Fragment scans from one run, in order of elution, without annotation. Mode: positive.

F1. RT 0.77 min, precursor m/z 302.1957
302.196	1000
102.092	204
123.116	67
103.093	63
257.066	61
145.038	59
157.088	59
179.071	59
207.024	59
101.970	55
144.128	53
150.094	46
202.108	46
242.173	44
168.087	42
283.215	42
238.964	38
164.985	28

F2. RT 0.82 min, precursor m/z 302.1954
302.195	1000
102.089	135
283.134	107
123.124	92
202.110	79
279.100	79
286.282	77
147.045	69
169.051	69
269.162	69
184.170	64
285.144	64
223.053	61
263.026	61
285.282	59
149.100	54
278.997	51
257.069	48

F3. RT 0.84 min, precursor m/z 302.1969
302.197	1000
123.118	102
130.982	91
221.054	88
114.065	85
102.092	83
103.095	83
101.025	77
154.097	77
95.078	72
162.079	72
184.151	72
95.041	69
125.094	69
136.077	69
194.059	69
220.974	63
202.109	61

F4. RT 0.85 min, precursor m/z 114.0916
114.092	1000
85.085	143

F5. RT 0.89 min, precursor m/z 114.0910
114.091	1000
113.071	131
113.784	86
113.147	63

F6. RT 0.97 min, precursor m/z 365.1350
365.135	1000
212.916	298
141.161	264
175.135	240
195.127	231
281.063	223
233.082	215
215.066	190
205.119	182
167.073	157
324.102	141
363.264	141
336.150	124
349.222	66

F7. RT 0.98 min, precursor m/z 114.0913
114.092	1000
97.029	135

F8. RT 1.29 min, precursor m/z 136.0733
136.073	1000
136.118	99

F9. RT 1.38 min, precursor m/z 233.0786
125.094	1000
114.090	933
155.974	933
179.071	933
159.031	866
205.165	833
191.076	800
199.090	800
198.044	733
206.039	600
216.052	533

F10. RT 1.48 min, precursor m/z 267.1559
267.159	1000
233.162	254
249.067	246
204.066	229
125.136	213
149.095	205
265.192	205
209.121	197
114.094	164
221.080	156
189.083	123

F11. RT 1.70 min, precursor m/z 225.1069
225.109	1000
109.100	213
209.118	213
209.084	173
167.084	153
173.120	147
108.048	93

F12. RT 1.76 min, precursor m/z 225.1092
225.110	1000
84.960	347
167.068	331
114.099	280
168.081	263
207.098	237
209.109	212
182.985	195
127.075	178
190.125	136

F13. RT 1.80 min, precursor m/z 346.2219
346.223	1000
102.090	309
225.111	137
234.085	137
275.096	129
299.065	129
115.092	112
187.095	108
233.081	104
106.035	100
327.143	100
164.086	96
181.089	96
285.115	96
344.203	96
175.115	88
214.996	88
231.145	88

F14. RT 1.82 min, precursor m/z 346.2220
346.222	1000
233.075	213
102.094	177
191.060	130
175.122	126
163.077	123
274.130	123
190.956	112
332.017	112
123.120	108
245.045	108
172.056	101
177.022	97
246.134	97
212.981	94
184.178	90
223.057	90
314.259	90

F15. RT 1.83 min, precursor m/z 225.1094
225.110	1000
207.093	203
179.087	192
121.102	169
207.131	163
98.975	157
155.107	151
159.968	151
173.125	151
127.108	145
105.033	140
147.120	122
209.116	122
207.208	110
143.109	105
111.897	64

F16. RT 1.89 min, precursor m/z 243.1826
102.092	1000
123.114	370
193.138	370
243.186	312
202.108	272
239.090	243
103.101	231
184.169	220
145.051	214
95.084	208
215.152	208
124.120	185
225.034	185
124.996	168
102.058	162
119.087	162
99.037	156
143.104	156

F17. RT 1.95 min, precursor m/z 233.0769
233.077	1000
170.036	259
158.993	231
179.071	204
197.116	197
151.074	190
155.058	190
217.145	184
179.105	177
159.033	170
171.064	143
181.056	129

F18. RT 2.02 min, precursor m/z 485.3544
485.359	1000
284.155	173
102.091	132
223.030	129
257.105	126
337.109	107
481.163	107
283.123	101
83.051	98
184.169	98
194.994	98
353.065	98
311.061	91
283.146	88
291.087	88
128.106	85
188.129	85
236.103	85

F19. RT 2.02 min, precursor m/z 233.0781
233.081	1000
199.121	195
220.270	182
215.025	162
162.099	156
179.103	149
214.028	149
159.109	143
175.114	143
205.086	143
91.072	104
191.112	84
198.049	78

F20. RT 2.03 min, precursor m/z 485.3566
485.357	1000
102.093	234
302.199	175
184.170	93
286.168	75
283.150	70
279.087	51
103.096	45
283.104	45
483.237	45
123.119	44
128.104	44
202.184	44
221.050	44
285.155	42
265.091	41
302.151	39
303.198	39

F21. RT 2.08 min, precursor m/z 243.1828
102.092	1000
243.182	892
123.116	263
81.072	128
207.137	125
209.167	115
93.075	112
99.043	112
141.046	112
195.184	105
183.099	99
193.141	99
178.025	92
96.096	89
97.063	89
103.096	89
128.105	89
184.171	89

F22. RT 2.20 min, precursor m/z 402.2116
402.213	1000
202.107	927
123.114	300
263.085	240
383.100	240
102.088	233
336.137	233
306.048	213
384.235	213
184.076	200
171.098	193
204.038	180
277.082	180
400.156	173
342.222	167
359.941	167
207.096	160
229.160	160

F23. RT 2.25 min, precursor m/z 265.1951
102.090	1000
265.197	533
185.055	467
249.155	427
185.939	387
155.102	373
181.067	373
123.113	360
146.114	320
209.121	320
145.050	307
179.076	293
189.127	293
220.104	293
245.111	293
247.091	293
229.009	280
219.018	227

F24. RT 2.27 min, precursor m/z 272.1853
272.187	1000
115.034	139
220.149	139
183.110	135
119.083	120
235.134	108
195.050	104
123.031	96
123.117	96
185.012	93
254.172	93
137.096	85
145.069	81
145.042	77
180.061	77
225.123	70
211.070	66
253.107	66

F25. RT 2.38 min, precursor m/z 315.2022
149.060	1000
102.091	751
315.201	299
123.117	255
124.122	248
193.134	248
183.071	236
220.092	210
193.088	204
304.197	204
217.124	198
306.159	198
105.026	191
175.119	191
166.132	185
202.108	185
302.190	185
211.127	178

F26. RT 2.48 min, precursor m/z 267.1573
267.155	1000
204.060	269
217.080	269
131.045	248
217.104	241
181.088	228
209.115	214
101.064	193
125.098	193
251.132	186
233.113	179
185.120	172
187.073	172
231.120	172
166.963	166
249.152	159
251.171	159
158.078	152

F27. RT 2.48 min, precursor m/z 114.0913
114.091	1000
114.262	31
114.428	26

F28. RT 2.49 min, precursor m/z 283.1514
283.150	1000
133.050	163
95.050	143
172.070	136
263.130	136
267.157	132
112.080	124
177.101	124
179.103	120
99.044	116
281.033	116
115.056	112
207.095	112
209.118	112
253.163	112
268.073	112
202.108	109
165.056	105

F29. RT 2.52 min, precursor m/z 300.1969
216.122	1000
300.196	544
193.137	471
202.110	419
123.118	404
282.160	338
206.151	294
281.141	287
133.050	243
222.929	243
237.108	243
119.050	221
102.091	213
221.146	213
115.041	206
159.071	206
111.078	198
203.111	198

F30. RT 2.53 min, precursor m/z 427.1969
184.072	1000
265.151	380
321.102	217
114.094	211
197.074	211
199.114	193
225.110	193
192.105	181
425.221	181
104.108	175
238.112	175
146.052	169
189.040	169
383.045	169
385.278	169
282.136	157
211.041	151
215.137	151

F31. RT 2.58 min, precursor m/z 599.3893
599.386	1000
283.153	477
337.104	391
353.189	359
216.124	305
275.126	297
379.162	297
299.214	289
311.153	273
149.076	258
202.111	258
202.142	250
242.127	250
311.083	250
385.271	250
357.162	242
254.144	234
370.215	227

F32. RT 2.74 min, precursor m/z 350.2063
202.106	1000
350.208	556
324.212	328
243.145	276
123.120	224
216.129	216
145.048	211
203.111	207
159.067	198
239.086	185
244.147	177
167.063	172
329.098	168
175.093	155
160.062	151
263.159	151
98.981	147
184.137	147

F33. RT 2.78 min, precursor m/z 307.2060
307.206	1000
193.139	738
102.091	680
202.106	601
230.138	542
302.192	421
173.079	320
123.118	296
99.042	137
231.135	131
84.084	128
125.125	125
97.063	110
128.101	110
181.047	110
203.123	110
179.110	104
292.781	101

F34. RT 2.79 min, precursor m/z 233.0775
233.077	1000
217.106	316
129.045	290
105.088	254
188.117	246
129.076	219
153.092	219
197.124	219
216.057	202
217.086	202
218.111	202
155.109	193
100.992	184
125.096	184
215.118	175
156.066	149
211.133	140
97.096	88

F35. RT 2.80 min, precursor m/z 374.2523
374.252	1000
173.083	393
102.091	280
221.045	238
268.109	220
372.233	208
123.112	196
263.101	190
115.077	185
271.121	185
359.198	185
155.113	173
217.101	173
219.137	173
187.027	167
231.127	167
181.121	161
184.178	161

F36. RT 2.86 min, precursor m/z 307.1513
307.150	1000
181.045	540
167.068	405
291.104	349
102.088	294
192.041	286
206.145	278
163.059	270
190.070	262
128.103	254
243.159	246
175.127	238
123.122	230
291.203	230
125.058	214
187.149	214
227.105	206
289.147	206

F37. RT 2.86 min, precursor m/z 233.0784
199.095	1000
217.119	968
97.063	935
124.082	774
217.074	710
156.061	677
180.071	677
157.118	645
159.005	645
163.074	645
197.010	645
179.105	548
179.076	452

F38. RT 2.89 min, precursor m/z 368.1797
236.141	1000
218.129	235
237.145	189
175.072	172
181.045	164
305.177	164
182.067	156
348.114	147
213.113	143
349.199	143
238.117	139
253.042	134
264.200	126
265.094	126
321.094	126
163.991	118
351.090	118
236.182	113

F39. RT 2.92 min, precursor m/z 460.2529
460.253	1000
102.092	232
123.114	59
128.107	40
248.159	29
267.160	29
444.302	27
102.071	26
371.664	25
443.220	24
265.149	24
426.201	24
215.125	23
264.103	23
103.096	22
260.160	22
303.094	22
373.097	22

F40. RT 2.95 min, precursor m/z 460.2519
460.258	1000
124.120	396
102.093	370
249.116	286
444.257	253
85.030	240
184.165	234
441.219	214
123.120	201
236.820	201
425.183	201
251.064	195
174.088	188
398.727	188
440.107	188
168.009	182
367.064	182
425.228	182

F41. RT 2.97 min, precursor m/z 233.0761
233.079	1000
173.079	205
181.121	205
176.088	170
197.111	158
108.079	140
217.099	140
197.080	123
204.072	123
175.080	117

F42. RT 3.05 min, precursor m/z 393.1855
393.183	1000
111.050	351
303.184	351
321.148	333
161.061	324
375.182	324
264.131	316
216.096	307
113.059	290
215.157	290
276.138	290
171.064	281
173.028	281
202.105	281
310.156	281
225.089	272
151.101	263
173.065	263

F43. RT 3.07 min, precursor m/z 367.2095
236.140	1000
367.212	307
218.128	288
365.199	156
101.059	129
237.141	129
292.111	121
139.085	107
365.138	107
135.081	99
236.185	99
340.103	96
117.088	93
211.067	93
158.998	88
267.099	88
333.135	88
195.061	85

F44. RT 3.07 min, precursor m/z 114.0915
114.092	1000
85.370	86

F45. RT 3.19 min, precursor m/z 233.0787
233.078	1000
217.103	352
99.082	305
157.085	250
179.073	242
197.108	242
181.129	234
113.065	219
101.057	195
173.096	180
131.064	164

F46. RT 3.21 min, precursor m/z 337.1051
337.105	1000
335.179	523
301.166	449
318.218	431
264.145	349
214.107	312
128.117	303
257.098	275
265.104	248
303.160	248
322.152	248
295.148	239
212.124	211
303.184	202
283.152	193
319.142	193
227.075	183
335.141	183

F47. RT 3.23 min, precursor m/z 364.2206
173.085	1000
257.163	984
248.134	919
230.141	742
307.167	709
364.217	677
202.103	629
123.084	597
168.086	597
216.122	581
258.146	581
205.127	548
102.095	516
143.093	516
115.038	500
202.071	500
362.260	500
112.082	484

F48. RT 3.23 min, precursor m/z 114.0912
114.092	1000
95.085	98

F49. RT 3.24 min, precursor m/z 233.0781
233.077	1000
163.031	251
185.060	198
173.077	174
215.060	156
133.064	150
157.110	150
179.070	144
145.066	138
214.124	138
157.142	114
180.109	72
85.061	54

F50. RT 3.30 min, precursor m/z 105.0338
105.034	1000
105.210	58

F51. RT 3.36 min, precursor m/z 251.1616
251.161	1000
101.059	185
203.130	112
95.083	100
177.127	97
197.052	82
99.082	73
217.118	73
157.097	67
233.198	67
249.051	64
209.112	61
234.041	58
111.077	55
169.094	52
123.039	48
165.089	45
235.078	33

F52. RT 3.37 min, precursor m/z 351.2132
351.211	1000
333.202	144
217.088	87
125.094	83
99.046	81
221.065	81
349.431	81
89.059	76
249.151	76
101.056	74
245.050	74
342.733	70
195.960	67
167.027	65
233.101	65
334.204	65
309.201	63
334.145	63

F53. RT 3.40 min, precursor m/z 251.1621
206.068	1000
209.248	891
192.168	783
143.106	674
236.164	674
83.081	653
169.123	653
207.064	630
239.071	630
116.070	609
137.098	587
151.079	587
186.137	587
189.100	565
232.102	565
243.072	544
249.145	544
233.143	522

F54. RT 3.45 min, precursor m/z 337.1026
337.101	1000
303.156	328
335.179	306
157.100	276
321.184	261
124.105	239
137.066	239
319.089	239
319.201	239
180.058	231
218.117	224
291.145	224
335.232	216
201.095	202
199.973	194
204.139	194
285.189	194
95.052	187

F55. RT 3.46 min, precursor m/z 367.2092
367.209	1000
365.196	534
365.134	374
273.144	233
347.165	190
105.053	178
125.096	172
127.111	172
351.139	172
351.183	172
205.120	166
211.081	166
254.118	166
177.134	160
215.102	160
249.089	160
249.137	160
287.042	160

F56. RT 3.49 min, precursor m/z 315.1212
149.059	1000
107.052	338
187.111	324
133.069	234
149.136	228
267.164	228
283.161	214
151.039	207
216.061	207
279.157	200
299.082	200
132.894	193
255.103	193
278.193	193
153.053	186
281.057	186
281.177	186
297.146	186

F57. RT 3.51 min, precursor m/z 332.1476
149.060	1000
226.116	409
189.091	380
302.131	270
225.096	255
99.116	241
215.107	234
221.092	234
286.114	234
313.165	226
139.069	219
198.107	219
99.043	212
150.062	212
159.106	212
304.128	212
165.094	204
111.043	197

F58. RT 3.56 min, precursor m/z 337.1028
337.102	1000
249.123	188
263.132	183
129.051	168
291.141	168
151.110	144
167.063	144
263.016	139
187.070	135
317.173	125
109.100	120
242.147	120
155.103	115
283.103	115
299.167	115
303.175	115
189.127	111
243.106	111

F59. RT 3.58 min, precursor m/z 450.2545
450.250	1000
235.102	940
251.154	840
148.049	820
292.123	720
383.125	680
394.259	680
161.131	660
315.101	660
358.135	660
201.079	640
443.168	640
183.055	600
265.109	600
102.088	580
363.074	580
200.048	560
237.147	560

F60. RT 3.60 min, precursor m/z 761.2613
181.049	1000
343.099	281
401.154	189
265.106	179
182.049	153
199.060	109
315.084	104
383.148	102
235.103	95
451.275	94
743.258	94
402.157	87
325.090	82
249.110	78
247.097	75
443.215	73
345.099	69
659.701	66

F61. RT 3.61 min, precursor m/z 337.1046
337.105	1000
317.109	242
101.044	182
180.103	167
185.034	167
269.127	157
107.049	151
279.070	151
318.115	151
107.092	146
317.755	146
165.090	141
220.098	141
251.101	141
291.045	141
317.142	141
319.104	141
319.191	136

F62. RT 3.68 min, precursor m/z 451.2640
451.265	1000
449.252	322
377.233	250
225.108	188
239.093	188
163.117	183
275.143	174
426.067	170
165.090	165
273.108	152
413.216	152
435.304	147
110.068	143
179.082	143
417.260	143
435.261	138
249.111	134
335.207	134

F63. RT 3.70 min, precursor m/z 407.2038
407.206	1000
405.249	504
194.084	398
239.127	372
316.122	354
165.061	310
251.127	301
275.172	292
189.086	274
390.274	274
81.072	265
274.311	265
282.163	265
209.084	257
276.032	257
202.111	239
293.138	230
293.198	230

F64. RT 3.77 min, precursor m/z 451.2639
451.265	1000
449.256	355
97.100	246
284.046	230
433.253	164
229.135	148
245.135	148
115.079	137
165.061	133
431.226	133
449.294	133
189.107	125
197.122	121
223.137	117
401.195	117
291.199	113
267.069	109
271.162	109

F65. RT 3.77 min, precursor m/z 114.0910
114.092	1000
84.725	112

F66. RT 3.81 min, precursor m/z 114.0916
114.092	1000
114.126	136
113.082	103
114.569	22

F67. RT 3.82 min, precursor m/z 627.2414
209.081	1000
191.066	444
263.091	368
181.050	333
181.083	319
625.349	299
293.072	264
167.066	257
437.190	250
418.268	243
233.071	236
314.072	236
153.095	222
345.157	222
223.094	215
400.120	215
608.355	215
219.101	208

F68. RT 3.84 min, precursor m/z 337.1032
335.180	1000
293.169	328
272.120	282
315.112	282
305.939	252
307.117	252
99.086	244
242.048	244
224.098	237
245.072	237
320.280	229
181.048	221
291.154	214
167.106	176
217.085	176
254.149	176
181.120	168
199.066	168

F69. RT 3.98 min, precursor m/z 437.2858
437.287	1000
435.237	393
435.273	206
181.077	130
241.048	113
193.095	107
179.110	96
287.071	93
357.217	93
239.083	90
291.199	90
153.087	88
235.088	88
391.244	88
377.228	85
123.044	82
211.167	82
140.082	79

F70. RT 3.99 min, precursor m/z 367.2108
367.214	1000
173.070	292
365.195	275
365.137	263
95.048	228
349.194	216
235.100	211
229.141	199
317.138	199
277.221	193
288.091	193
358.220	193
183.100	187
249.139	187
127.111	181
240.230	181
335.184	181
161.094	175

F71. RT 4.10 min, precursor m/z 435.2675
227.128	1000
401.222	970
433.254	761
107.092	716
433.225	686
245.154	672
290.093	627
273.190	612
209.075	552
231.126	537
184.173	507
319.154	493
373.186	493
245.133	477
224.126	463
339.182	463
302.096	433
336.185	433

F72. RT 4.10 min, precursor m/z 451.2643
451.264	1000
310.170	223
448.245	179
433.251	176
449.294	168
316.132	154
335.184	154
349.682	150
352.219	146
99.049	143
449.250	139
208.152	128
377.192	128
147.086	121
233.158	117
309.279	117
125.096	114
193.086	114

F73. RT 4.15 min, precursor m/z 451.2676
451.264	1000
449.248	401
100.998	296
449.291	278
246.118	259
312.207	247
449.279	241
433.261	235
187.062	228
337.215	222
200.153	216
115.103	210
251.129	198
282.113	198
352.125	198
167.112	191
165.092	185
413.268	185

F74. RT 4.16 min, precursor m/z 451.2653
451.265	1000
449.257	263
309.166	141
288.207	130
368.210	130
237.119	126
321.106	126
188.069	122
258.086	122
355.253	122
435.275	122
240.157	115
359.124	115
218.121	111
274.103	111
335.187	111
335.222	107
404.202	107

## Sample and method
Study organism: Homo sapiens
Instrument: maXis
Study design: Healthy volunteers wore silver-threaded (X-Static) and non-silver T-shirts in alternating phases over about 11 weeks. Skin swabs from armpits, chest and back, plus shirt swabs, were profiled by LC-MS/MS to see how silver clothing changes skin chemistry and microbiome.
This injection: time: Week 11; method: reverse phase C18, positive ESI, Maxis Impact II; material: shirt swab
Dataset: Lululemon clothes study
Accession: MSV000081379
